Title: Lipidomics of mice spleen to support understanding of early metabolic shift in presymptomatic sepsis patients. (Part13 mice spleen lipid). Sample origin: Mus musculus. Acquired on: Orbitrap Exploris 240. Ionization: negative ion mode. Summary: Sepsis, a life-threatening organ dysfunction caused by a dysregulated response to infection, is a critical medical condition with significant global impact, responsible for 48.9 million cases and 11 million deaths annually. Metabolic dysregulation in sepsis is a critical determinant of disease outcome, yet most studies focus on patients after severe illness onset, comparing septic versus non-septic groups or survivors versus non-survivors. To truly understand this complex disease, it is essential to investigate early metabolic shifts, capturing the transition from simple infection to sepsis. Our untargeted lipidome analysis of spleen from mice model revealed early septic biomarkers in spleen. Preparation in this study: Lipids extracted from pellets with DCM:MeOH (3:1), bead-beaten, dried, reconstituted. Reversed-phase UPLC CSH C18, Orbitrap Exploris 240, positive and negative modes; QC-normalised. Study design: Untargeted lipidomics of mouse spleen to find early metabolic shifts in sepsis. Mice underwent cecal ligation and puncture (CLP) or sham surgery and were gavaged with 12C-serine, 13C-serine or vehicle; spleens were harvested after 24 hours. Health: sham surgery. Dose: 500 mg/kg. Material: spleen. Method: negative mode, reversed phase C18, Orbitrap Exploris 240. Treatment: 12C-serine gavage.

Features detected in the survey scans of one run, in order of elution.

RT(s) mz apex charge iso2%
85 487.112 7.6e5 - -
85 1017.121 7.1e5 1 -
85 593.096 4.3e5 1 -
85 533.117 4.2e5 1 -
85 488.113 4.1e5 - -
85 1439.274 4.1e5 1 79
85 592.042 3.3e5 - -
85 629.067 3.2e5 - -
85 201.071 2.9e5 - -
85 203.074 2.7e5 - -
85 248.900 2.2e5 - -
85 629.989 2.1e5 - -
85 507.121 1.2e6 1 27
85 599.985 9.9e5 - -
85 597.984 9.3e5 - -
85 419.051 8.0e5 1 -
85 607.006 6.0e5 - -
85 446.084 5.2e5 - -
85 377.038 5.1e5 - -
85 608.012 4.8e5 - -
85 561.040 4.7e5 1 -
85 544.038 4.7e5 1 37
85 605.005 2.6e5 - -
85 489.111 2.5e5 - -
85 949.179 2.4e5 - -
85 674.025 2.4e5 - -
85 357.014 2.4e5 - -
85 486.116 2.3e5 - -
85 285.065 2.3e5 - -
85 551.012 2.3e5 - -
85 965.205 2.2e5 - -
85 646.073 2.2e5 - -
85 1438.273 2.1e5 - -
86 497.093 1.4e6 1 48
86 445.084 1.1e6 - -
86 645.992 1.0e6 1 57
86 491.090 9.6e5 1 -
86 656.021 7.3e5 - -
86 526.090 6.0e5 1 -
86 549.091 4.8e5 1 98
86 502.069 3.7e5 - -
86 301.006 3.1e5 - -
86 601.981 2.8e5 - -
86 502.859 2.6e5 - -
86 623.000 2.4e5 - -
86 622.958 2.4e5 - -
86 407.157 2.3e5 - -
87 1015.125 1.8e6 1 -
87 627.067 1.2e6 1 -
87 590.041 7.9e5 1 -
87 974.154 5.5e5 1 -
87 556.304 4.9e5 - -
87 606.010 2.6e5 - -
87 1010.132 2.3e5 - -
87 622.000 2.2e5 - -
87 599.010 1.9e6 - -
87 433.103 6.4e5 1 -
87 493.069 4.5e5 - -
87 583.985 4.1e5 - -
87 595.015 3.7e5 - -
88 645.073 5.0e5 - -
88 621.957 4.4e5 - -
88 619.016 3.6e5 - -
88 623.091 2.1e5 - -
89 485.338 7.4e5 - -
89 623.955 5.5e5 1 48
89 590.979 5.2e5 - -
89 387.097 4.1e5 1 27
89 678.978 1.0e6 1 -
89 608.987 5.8e5 1 48
89 478.294 5.3e5 - -
89 677.981 2.6e5 - -
89 521.991 2.2e5 - -
90 787.319 2.4e5 1 30
91 225.008 9.1e5 - -
91 426.103 6.0e5 1 63
91 462.079 4.1e5 - -
91 464.077 3.6e5 - -
91 299.026 3.2e5 - -
91 637.052 9.6e5 1 29
91 581.958 9.3e5 1 60
91 591.988 4.8e5 1 28
91 655.977 4.2e5 1 59
92 563.033 1.9e6 1 29
92 549.069 2.7e5 1 -
93 609.059 9.2e5 1 43
93 627.981 6.9e5 1 60
93 571.929 4.5e5 1 87
93 575.070 3.6e5 1 -
93 638.010 3.2e5 1 -
93 493.069 6.1e5 1 24
93 653.086 5.4e5 1 -
94 663.958 9.6e5 1 74
94 449.043 9.0e5 1 26
94 521.082 6.9e5 1 31
94 371.066 6.8e5 1 16
94 667.953 2.9e5 1 18
94 585.099 2.1e5 1 33
95 655.061 2.2e6 1 36
95 673.987 8.0e5 1 73
